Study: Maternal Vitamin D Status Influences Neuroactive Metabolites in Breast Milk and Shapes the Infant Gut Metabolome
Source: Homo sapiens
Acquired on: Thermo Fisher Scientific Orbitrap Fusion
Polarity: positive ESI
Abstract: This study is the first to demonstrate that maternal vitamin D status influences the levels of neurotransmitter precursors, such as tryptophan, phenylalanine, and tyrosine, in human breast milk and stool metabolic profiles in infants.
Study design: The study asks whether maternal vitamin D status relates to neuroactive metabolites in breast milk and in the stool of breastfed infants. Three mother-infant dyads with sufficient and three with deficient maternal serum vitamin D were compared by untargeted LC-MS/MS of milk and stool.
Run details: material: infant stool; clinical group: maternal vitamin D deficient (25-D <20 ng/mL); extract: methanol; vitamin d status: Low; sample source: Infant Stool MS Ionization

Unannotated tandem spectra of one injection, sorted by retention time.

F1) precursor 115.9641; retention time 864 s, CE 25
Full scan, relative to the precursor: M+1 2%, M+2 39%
productMz: [70.065, 74.060, 88.076, 93.037]
abundance: [100, 56, 33, 26]

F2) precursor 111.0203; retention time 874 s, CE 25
productMz: [51.081, 55.054, 55.934, 69.045, 72.937, 77.999, 78.999, 87.004, 88.004, 90.902, 90.948, 96.009, 97.010, 99.948, 100.011, 108.958]
abundance: [1, 1, 3, 2, 8, 31, 1, 100, 42, 1, 13, 6, 12, 2, 1, 7]

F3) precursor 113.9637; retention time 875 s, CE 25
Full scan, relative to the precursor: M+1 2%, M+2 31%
productMz: [55.054, 68.050, 69.070, 70.032, 75.042, 79.054, 80.035, 86.060, 91.057, 96.081, 97.065, 110.117]
abundance: [50, 37, 100, 29, 35, 86, 55, 67, 64, 70, 34, 31]

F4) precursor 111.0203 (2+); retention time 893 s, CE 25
productMz: [69.045, 72.937, 75.496, 77.999, 87.004, 87.505, 88.004, 88.503, 88.506, 89.507, 90.009, 90.507, 90.948, 96.009, 97.009, 98.512, 99.014, 99.512, 99.948, 102.956, 108.958, 113.964, 115.964, 116.972, 131.974, 133.975, 150.938, 202.078]
abundance: [3, 6, 1, 24, 100, 4, 45, 4, 2, 8, 2, 2, 8, 6, 13, 21, 2, 12, 1, 1, 3, 76, 18, 5, 25, 9, 2, 3]

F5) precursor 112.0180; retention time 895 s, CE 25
productMz: [57.935, 88.004, 89.002, 97.010, 98.007]
abundance: [7, 100, 68, 24, 20]

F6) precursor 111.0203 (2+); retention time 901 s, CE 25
productMz: [66.491, 69.045, 72.937, 77.999, 87.004, 87.506, 88.004, 90.948, 96.009, 96.511, 97.010, 98.512, 99.013, 99.512, 106.015, 108.518, 108.958, 111.020, 113.964, 115.964, 116.972, 131.974, 133.975, 138.980, 154.990, 156.991, 173.549, 202.078]
abundance: [2, 3, 5, 4, 100, 5, 4, 8, 43, 2, 48, 70, 3, 12, 11, 18, 5, 6, 68, 18, 6, 58, 11, 4, 15, 3, 2, 4]

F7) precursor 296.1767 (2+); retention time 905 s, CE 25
productMz: [85.028, 95.086, 103.471, 104.636, 106.305, 107.085, 133.242, 134.401, 145.101, 156.873, 173.548, 195.130, 200.080, 202.078, 238.554, 296.177, 299.062, 400.044, 447.637, 457.740, 537.707, 556.979]
abundance: [100, 16, 12, 14, 14, 17, 15, 13, 17, 16, 27, 15, 17, 37, 12, 38, 88, 15, 16, 14, 16, 14]

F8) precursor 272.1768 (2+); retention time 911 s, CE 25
productMz: [72.127, 73.702, 77.855, 78.172, 83.085, 85.028, 93.742, 97.101, 98.201, 100.112, 119.457, 119.580, 120.807, 121.993, 150.938, 150.960, 169.235, 182.873, 189.962, 202.078, 207.972, 251.131, 254.247, 263.665, 357.368, 433.237, 453.806, 530.493]
abundance: [27, 27, 30, 26, 35, 96, 27, 45, 27, 28, 28, 26, 29, 32, 37, 34, 27, 30, 100, 86, 68, 33, 49, 32, 29, 32, 28, 28]

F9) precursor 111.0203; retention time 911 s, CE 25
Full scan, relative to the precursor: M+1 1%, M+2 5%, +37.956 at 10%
productMz: [55.934, 69.045, 72.937, 77.999, 87.004, 88.004, 90.948, 96.009, 97.010, 108.958]
abundance: [2, 4, 8, 30, 100, 39, 11, 5, 12, 7]

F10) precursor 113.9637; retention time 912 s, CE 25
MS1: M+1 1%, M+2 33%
productMz: [68.050, 69.070, 70.995, 71.029, 79.054, 86.060, 90.001, 90.948, 91.001, 96.081]
abundance: [66, 92, 29, 100, 53, 52, 62, 29, 39, 84]

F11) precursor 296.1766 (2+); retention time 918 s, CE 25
productMz: [79.054, 81.070, 85.028, 88.039, 91.054, 93.070, 95.086, 105.070, 107.085, 117.070, 119.085, 121.101, 130.086, 131.085, 133.101, 135.117, 144.102, 145.101, 147.117, 162.112, 175.148, 200.628, 235.667, 236.169, 256.154, 296.177, 299.062, 327.232]
abundance: [12, 21, 100, 11, 16, 21, 20, 18, 16, 15, 22, 15, 10, 16, 17, 11, 23, 12, 11, 15, 14, 13, 37, 15, 23, 41, 13, 12]

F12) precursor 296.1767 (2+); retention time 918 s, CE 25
productMz: [79.054, 81.070, 85.028, 91.054, 93.070, 95.086, 105.070, 107.086, 109.101, 117.070, 119.085, 121.101, 130.086, 131.085, 133.101, 144.102, 145.101, 147.117, 159.117, 162.112, 175.148, 193.620, 200.628, 235.667, 256.154, 296.177, 299.062, 327.232]
abundance: [10, 19, 100, 17, 16, 19, 19, 12, 11, 13, 20, 14, 12, 15, 13, 19, 12, 10, 11, 19, 14, 10, 12, 35, 16, 47, 14, 11]

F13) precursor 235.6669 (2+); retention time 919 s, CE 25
productMz: [74.539, 80.548, 82.818, 84.008, 94.777, 96.668, 101.095, 107.786, 144.027, 148.870, 150.920, 150.932, 150.939, 156.822, 175.126, 179.107, 195.088, 202.078, 290.503, 297.667, 358.913, 447.836, 462.676, 469.536]
abundance: [30, 34, 27, 28, 39, 30, 27, 34, 29, 31, 31, 50, 49, 27, 28, 72, 100, 80, 33, 37, 33, 31, 29, 30]

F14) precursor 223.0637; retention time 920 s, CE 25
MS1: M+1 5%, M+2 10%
productMz: [63.038, 65.033, 73.028, 74.993, 82.101, 113.964, 114.948, 131.974, 132.959, 137.964, 141.958, 150.820, 150.929, 150.936, 155.975, 156.983, 159.969, 174.993, 177.957, 182.962, 200.972, 202.078, 223.064]
abundance: [8, 7, 8, 8, 7, 100, 13, 32, 17, 23, 80, 8, 8, 13, 67, 27, 39, 9, 38, 14, 61, 20, 19]

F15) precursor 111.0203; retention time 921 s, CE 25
productMz: [55.054, 55.935, 57.935, 58.974, 59.054, 69.045, 72.937, 77.999, 78.999, 84.103, 86.041, 87.004, 90.948, 96.009, 97.010, 99.014, 99.948, 100.011, 106.015, 108.958, 111.020]
abundance: [2, 2, 2, 2, 2, 7, 10, 4, 2, 2, 2, 100, 14, 50, 47, 4, 2, 3, 7, 11, 4]

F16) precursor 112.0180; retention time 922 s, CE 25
productMz: [88.004, 90.065, 97.010, 98.007, 100.011, 106.015, 107.013]
abundance: [9, 7, 100, 91, 15, 24, 17]

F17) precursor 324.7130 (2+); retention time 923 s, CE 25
productMz: [81.070, 88.175, 91.511, 94.865, 95.086, 96.105, 97.646, 104.446, 121.567, 152.955, 154.952, 162.355, 167.011, 168.282, 173.544, 197.518, 201.069, 202.078, 245.088, 267.002, 291.801, 351.840, 393.162, 410.190, 411.191, 464.083]
abundance: [19, 15, 15, 15, 22, 14, 15, 15, 14, 15, 20, 17, 14, 20, 32, 14, 15, 39, 16, 16, 15, 16, 25, 100, 23, 14]

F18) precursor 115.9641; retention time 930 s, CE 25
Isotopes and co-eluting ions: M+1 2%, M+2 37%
productMz: [70.065, 74.060, 88.076, 93.037]
abundance: [100, 58, 42, 31]

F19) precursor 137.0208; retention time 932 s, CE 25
productMz: [95.049, 109.011, 137.025]
abundance: [7, 34, 100]

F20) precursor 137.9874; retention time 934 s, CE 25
productMz: [95.049, 96.052, 109.011, 110.010, 110.014, 111.006, 114.971]
abundance: [20, 18, 18, 17, 90, 100, 14]

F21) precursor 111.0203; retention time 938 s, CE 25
productMz: [57.935, 63.883, 69.045, 72.937, 77.999, 87.004, 88.004, 90.948, 96.009, 97.009, 99.013, 100.011, 106.015, 108.958, 111.020]
abundance: [2, 2, 8, 10, 5, 100, 5, 16, 57, 53, 7, 4, 11, 11, 5]

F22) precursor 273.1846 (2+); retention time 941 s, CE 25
productMz: [81.723, 85.028, 86.273, 91.326, 100.853, 107.567, 120.682, 131.077, 162.113, 173.542, 192.326, 202.078, 209.952, 251.089, 256.263, 273.184, 447.251, 461.268, 470.719, 474.177]
abundance: [32, 100, 36, 32, 34, 37, 34, 31, 58, 72, 34, 89, 36, 37, 92, 53, 37, 45, 37, 33]

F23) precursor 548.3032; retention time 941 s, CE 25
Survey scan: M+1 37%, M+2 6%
productMz: [202.078, 221.850, 277.966, 365.880, 391.264, 409.274, 441.248, 530.294, 548.306]
abundance: [58, 25, 24, 24, 48, 100, 38, 31, 96]

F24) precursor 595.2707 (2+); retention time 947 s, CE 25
productMz: [109.028, 124.016, 127.039, 145.049, 162.076, 163.060, 173.543, 202.078, 204.087, 208.037, 268.059, 286.069, 355.071, 404.096, 419.304, 433.220, 433.723, 447.138, 448.142, 514.248, 514.749, 580.367, 595.274, 609.189, 692.179, 760.598, 865.432, 934.671]
abundance: [13, 12, 52, 66, 83, 48, 16, 24, 11, 17, 29, 47, 14, 30, 12, 16, 11, 100, 23, 30, 30, 18, 42, 26, 13, 12, 40, 13]

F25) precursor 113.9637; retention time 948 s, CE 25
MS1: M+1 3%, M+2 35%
productMz: [68.050, 69.070, 71.029, 72.081, 79.054, 86.060, 91.001, 96.081]
abundance: [30, 64, 100, 27, 45, 40, 30, 42]

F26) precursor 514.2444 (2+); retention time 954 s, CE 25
productMz: [109.029, 120.908, 123.969, 127.039, 136.879, 138.865, 145.050, 147.103, 148.172, 156.544, 162.076, 173.485, 173.542, 173.549, 190.896, 193.731, 202.078, 210.736, 237.463, 286.070, 316.491, 335.470, 433.218, 447.139, 514.247, 802.616, 865.432, 866.438]
abundance: [20, 20, 20, 28, 19, 25, 37, 23, 22, 25, 85, 25, 40, 41, 28, 23, 78, 23, 28, 50, 26, 28, 51, 100, 44, 34, 68, 36]

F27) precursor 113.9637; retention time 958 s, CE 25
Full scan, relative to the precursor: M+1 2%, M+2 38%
productMz: [65.986, 68.050, 69.070, 71.029, 79.054, 80.034, 86.060, 90.948, 91.058, 96.081]
abundance: [27, 50, 92, 44, 69, 94, 100, 44, 33, 57]

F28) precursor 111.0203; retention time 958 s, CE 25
productMz: [55.935, 57.935, 59.966, 68.994, 69.045, 71.017, 72.937, 77.999, 78.999, 87.004, 88.004, 90.948, 96.009, 97.010, 99.948, 107.089, 108.958]
abundance: [2, 2, 1, 2, 5, 1, 10, 29, 2, 100, 42, 14, 9, 9, 3, 1, 6]

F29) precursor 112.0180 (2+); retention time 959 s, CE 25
productMz: [54.730, 55.054, 67.457, 73.909, 88.004, 88.503, 88.506, 89.002, 97.010, 98.007, 99.512, 100.510, 102.668, 114.379, 115.964, 116.962, 116.972, 117.959, 118.967, 119.733, 122.382, 133.975, 135.970, 173.547, 188.616, 199.647, 202.078, 221.947]
abundance: [5, 5, 5, 5, 100, 20, 6, 61, 29, 37, 36, 22, 5, 6, 48, 8, 15, 28, 6, 6, 5, 18, 11, 11, 5, 5, 14, 6]

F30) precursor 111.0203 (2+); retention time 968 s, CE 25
productMz: [69.045, 72.937, 77.999, 87.004, 87.506, 88.004, 88.503, 89.507, 90.948, 96.009, 96.511, 97.010, 98.512, 99.014, 99.512, 106.015, 107.517, 108.518, 108.958, 111.020, 113.964, 115.964, 116.972, 131.974, 133.975, 154.990, 156.991, 202.078]
abundance: [5, 5, 3, 100, 3, 6, 4, 5, 9, 53, 3, 45, 80, 5, 14, 8, 3, 26, 5, 8, 71, 17, 7, 59, 12, 16, 5, 4]

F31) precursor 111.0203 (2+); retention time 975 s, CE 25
productMz: [69.045, 72.937, 77.999, 87.004, 87.506, 88.004, 88.503, 89.507, 90.948, 96.009, 96.511, 97.009, 98.512, 99.013, 99.512, 106.015, 107.517, 108.517, 108.958, 111.020, 113.964, 115.964, 116.972, 131.974, 133.974, 154.990, 156.991, 202.078]
abundance: [5, 8, 4, 100, 5, 4, 3, 3, 8, 55, 6, 54, 87, 6, 15, 11, 6, 29, 9, 11, 85, 27, 10, 74, 17, 20, 4, 5]

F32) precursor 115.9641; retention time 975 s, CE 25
productMz: [70.065, 74.060, 88.076, 93.037]
abundance: [100, 69, 31, 13]

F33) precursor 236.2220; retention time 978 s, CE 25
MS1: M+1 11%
productMz: [63.078, 64.008, 65.971, 126.972, 138.066, 172.977, 195.087, 202.078, 213.923, 230.164]
abundance: [19, 22, 20, 35, 39, 29, 100, 57, 30, 25]

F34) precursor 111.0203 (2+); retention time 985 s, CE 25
productMz: [69.045, 72.937, 75.496, 77.999, 78.999, 87.004, 87.506, 88.004, 88.503, 88.506, 89.507, 90.507, 90.948, 96.009, 97.010, 98.512, 99.512, 108.958, 113.964, 114.964, 115.964, 116.972, 131.974, 133.975, 150.930, 150.937, 154.990, 202.078]
abundance: [6, 5, 2, 27, 2, 100, 6, 40, 3, 2, 10, 3, 8, 6, 8, 21, 11, 4, 63, 2, 16, 5, 22, 7, 2, 2, 2, 3]

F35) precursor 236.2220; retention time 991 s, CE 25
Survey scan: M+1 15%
productMz: [85.013, 125.063, 126.972, 150.929, 150.940, 154.967, 172.978, 176.921, 195.087, 202.078, 209.187]
abundance: [37, 38, 58, 44, 32, 38, 57, 40, 100, 98, 41]

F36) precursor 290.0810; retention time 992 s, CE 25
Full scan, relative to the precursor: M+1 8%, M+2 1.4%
productMz: [80.970, 118.919, 146.002, 146.973, 184.042, 185.026, 202.078, 210.018, 263.094, 264.764, 286.109]
abundance: [13, 14, 74, 17, 14, 23, 35, 49, 100, 16, 29]

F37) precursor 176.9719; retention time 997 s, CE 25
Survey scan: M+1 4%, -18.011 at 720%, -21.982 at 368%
productMz: [114.972, 123.019, 133.070, 136.021, 150.902, 150.933, 150.945, 168.019]
abundance: [8, 4, 7, 100, 4, 7, 4, 4]

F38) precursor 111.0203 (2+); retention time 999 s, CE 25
productMz: [69.045, 72.937, 77.999, 87.004, 87.506, 88.004, 88.503, 90.948, 96.009, 96.511, 97.009, 98.512, 99.013, 99.512, 100.011, 106.015, 107.517, 108.518, 108.958, 111.020, 113.964, 115.964, 116.972, 131.974, 133.975, 154.990, 156.991, 202.078]
abundance: [8, 7, 6, 100, 4, 6, 9, 11, 55, 4, 62, 91, 7, 17, 7, 16, 5, 30, 8, 14, 85, 28, 5, 66, 15, 18, 4, 5]

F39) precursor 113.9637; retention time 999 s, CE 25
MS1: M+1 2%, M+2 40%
productMz: [61.085, 68.050, 69.070, 71.029, 79.054, 86.060, 90.001, 90.948, 91.057, 96.081]
abundance: [30, 29, 58, 100, 62, 55, 44, 30, 53, 38]

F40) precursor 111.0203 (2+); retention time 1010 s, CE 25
productMz: [69.045, 72.937, 87.004, 87.506, 88.004, 88.503, 90.948, 96.009, 96.511, 97.009, 98.512, 99.014, 99.512, 100.011, 106.015, 108.517, 108.958, 111.020, 113.964, 115.964, 116.972, 120.025, 131.974, 133.974, 139.988, 154.990, 156.991, 202.078]
abundance: [10, 3, 100, 6, 4, 4, 7, 44, 3, 48, 86, 6, 12, 5, 16, 26, 5, 10, 68, 17, 6, 4, 66, 15, 4, 19, 5, 5]

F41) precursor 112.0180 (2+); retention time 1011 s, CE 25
productMz: [69.314, 78.999, 79.498, 88.004, 88.503, 89.002, 97.009, 98.007, 99.512, 100.011, 100.510, 102.700, 115.964, 116.962, 116.972, 117.959, 118.967, 120.735, 125.080, 133.975, 135.970, 149.119, 170.973, 172.766, 172.822, 173.543, 202.078, 220.268]
abundance: [5, 8, 6, 100, 22, 74, 33, 23, 32, 7, 20, 6, 54, 6, 18, 26, 15, 5, 5, 23, 10, 5, 5, 5, 5, 9, 13, 5]

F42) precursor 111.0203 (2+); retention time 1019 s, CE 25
productMz: [69.045, 72.937, 77.999, 78.501, 78.999, 87.004, 87.506, 88.004, 88.503, 88.506, 89.507, 90.507, 90.948, 96.009, 97.009, 98.512, 99.512, 100.014, 108.958, 113.964, 115.964, 116.972, 131.974, 133.975, 138.980, 150.938, 154.990, 202.078]
abundance: [6, 4, 25, 3, 4, 100, 5, 43, 5, 3, 9, 2, 9, 6, 14, 22, 10, 2, 3, 71, 19, 6, 26, 8, 3, 2, 3, 4]

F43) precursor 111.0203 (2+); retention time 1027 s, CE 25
productMz: [69.045, 72.937, 77.999, 78.999, 87.004, 87.506, 88.004, 88.503, 88.506, 89.507, 90.948, 96.009, 97.009, 98.512, 99.014, 99.512, 108.958, 111.020, 113.964, 115.964, 116.972, 131.974, 133.975, 138.980, 144.998, 173.547, 178.924, 202.078]
abundance: [6, 3, 25, 2, 100, 3, 45, 6, 3, 5, 7, 8, 12, 24, 4, 18, 4, 2, 66, 18, 5, 25, 8, 2, 2, 2, 2, 4]

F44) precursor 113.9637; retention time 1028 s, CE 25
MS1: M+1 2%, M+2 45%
productMz: [62.024, 68.050, 69.070, 71.029, 79.054, 86.060, 90.001, 91.001, 91.057, 96.081]
abundance: [27, 32, 73, 100, 60, 35, 38, 53, 26, 49]

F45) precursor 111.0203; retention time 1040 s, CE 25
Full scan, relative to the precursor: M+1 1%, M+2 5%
productMz: [69.045, 72.937, 77.999, 87.004, 88.004, 90.948, 96.009, 97.009, 100.011, 105.015, 106.015, 108.958, 111.020]
abundance: [13, 14, 6, 100, 7, 17, 65, 61, 7, 3, 13, 10, 14]

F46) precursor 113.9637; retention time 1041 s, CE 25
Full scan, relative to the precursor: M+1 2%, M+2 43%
productMz: [68.050, 69.070, 71.029, 79.054, 86.060, 96.081]
abundance: [58, 49, 100, 54, 56, 51]

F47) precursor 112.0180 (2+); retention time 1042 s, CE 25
productMz: [66.430, 68.983, 71.306, 78.998, 80.931, 85.596, 88.004, 88.503, 88.506, 89.002, 97.010, 98.007, 99.512, 100.510, 115.964, 116.227, 116.972, 117.959, 132.476, 133.975, 135.970, 167.229, 173.545, 175.721, 202.078]
abundance: [5, 5, 5, 5, 5, 4, 100, 26, 9, 71, 31, 22, 35, 20, 44, 5, 12, 32, 5, 15, 13, 5, 7, 6, 13]

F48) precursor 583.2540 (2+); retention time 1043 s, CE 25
productMz: [108.913, 110.346, 119.219, 126.082, 150.417, 173.546, 179.159, 202.078, 213.146, 233.652, 253.134, 269.856, 279.826, 297.124, 298.127, 299.139, 351.342, 430.684]
abundance: [2, 2, 2, 2, 2, 14, 2, 7, 4, 2, 3, 3, 3, 100, 15, 6, 3, 3]

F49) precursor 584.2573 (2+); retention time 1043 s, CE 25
productMz: [108.112, 114.740, 116.070, 117.959, 118.608, 150.901, 150.932, 150.939, 154.558, 159.089, 173.545, 178.262, 182.280, 202.078, 213.146, 235.381, 269.129, 297.124, 298.127, 299.138, 373.746, 468.243, 520.969, 584.258, 605.607, 740.296, 1064.188]
abundance: [1, 1, 1, 1, 1, 1, 2, 2, 1, 1, 2, 1, 1, 2, 2, 1, 1, 31, 9, 4, 1, 1, 2, 100, 2, 1, 2]

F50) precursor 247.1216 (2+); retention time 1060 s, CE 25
productMz: [74.914, 76.350, 76.776, 84.935, 87.598, 90.287, 91.928, 97.735, 118.124, 121.758, 124.087, 125.091, 142.736, 173.545, 184.054, 185.191, 202.078, 224.023, 305.005, 305.847]
abundance: [11, 11, 9, 11, 10, 10, 14, 13, 10, 10, 100, 10, 11, 27, 10, 10, 29, 10, 13, 11]

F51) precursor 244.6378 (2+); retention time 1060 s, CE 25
productMz: [68.517, 68.755, 93.756, 95.946, 112.492, 114.491, 124.880, 127.574, 132.011, 133.980, 173.539, 173.547, 202.078, 203.971, 255.059, 369.090]
abundance: [22, 23, 25, 20, 21, 22, 21, 23, 19, 21, 39, 100, 62, 29, 22, 22]
